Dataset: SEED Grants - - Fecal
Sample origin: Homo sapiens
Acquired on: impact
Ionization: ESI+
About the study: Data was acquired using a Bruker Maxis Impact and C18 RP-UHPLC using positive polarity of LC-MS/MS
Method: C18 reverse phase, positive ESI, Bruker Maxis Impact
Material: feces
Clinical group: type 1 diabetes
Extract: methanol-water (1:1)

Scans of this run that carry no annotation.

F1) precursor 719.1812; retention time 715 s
99.0838 17
158.9681 36
226.9562 100
389.2536 31
409.2743 36
447.2986 26
505.3414 26
563.3790 24
621.4224 26
679.4677 32
699.9713 16
704.8111 27
705.0093 28
705.2152 18
715.4809 20
715.8345 30
716.1589 34
716.4965 15

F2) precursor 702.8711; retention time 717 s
158.9678 26
226.9557 100
362.9328 19
365.1438 8
409.2749 9
430.9185 7
438.7971 7
447.3011 6
467.3156 9
496.3359 6
687.2006 10
687.3965 7
699.7316 6
699.9750 13
700.2278 15
700.4818 11
700.7289 7
701.2402 6

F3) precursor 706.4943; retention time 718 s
158.9672 1
226.9564 3
365.1416 1
704.6121 1
704.8098 1
706.4951 100

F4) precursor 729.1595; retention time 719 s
706.1603 91
706.4954 100
706.8293 65
707.1646 31
707.4987 14
707.8324 4
711.4833 3
713.6144 4
713.8146 5
725.5091 4
725.8375 4

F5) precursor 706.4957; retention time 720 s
158.9680 1
226.9569 3
365.1425 1
704.6109 1
704.8080 1
706.4954 100

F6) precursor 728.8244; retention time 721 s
706.1622 80
706.4951 100
706.8290 70
707.1642 36
707.4991 13
725.5071 10
725.8398 6
726.1735 6

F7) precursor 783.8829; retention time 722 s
158.9673 2
226.9557 5
706.5004 1
757.8312 1
764.9456 1
765.4523 1
766.0216 1
766.6471 2
769.5128 1
769.7804 1
780.4573 1
780.5344 5
780.7825 6
780.9584 2
781.0322 5
781.2877 4
781.5308 2
783.8867 100

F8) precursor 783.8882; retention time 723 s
90.9791 1
226.9558 7
243.9474 1
706.1734 2
765.1993 1
766.6575 2
769.2833 1
769.5155 2
769.7757 2
775.2530 1
780.2776 3
780.5367 5
780.7858 6
780.9609 2
781.0269 6
781.2915 4
781.5244 3
783.8881 100

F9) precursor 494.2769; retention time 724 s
90.9786 43
158.9674 55
226.9559 35
240.9239 5
492.4581 4
494.2787 100

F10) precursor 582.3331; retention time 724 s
90.9793 8
107.9680 3
158.9693 9
226.9568 15
240.9285 4
242.9309 3
243.9447 3
308.9100 3
330.8959 3
398.8805 2
557.3074 3
557.9824 3
579.0538 2
582.3332 100

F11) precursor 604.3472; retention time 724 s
90.9784 13
129.9911 15
158.9687 14
197.9770 4
226.9566 21
265.9684 21
321.3344 4
365.1393 6
473.3115 4
538.2978 4
590.1490 3
600.5944 6
601.3236 3
601.5930 13
601.6702 4
602.5861 4
602.6165 5
604.3434 100

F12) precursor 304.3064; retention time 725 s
80.0516 16
212.2440 5
304.3069 100
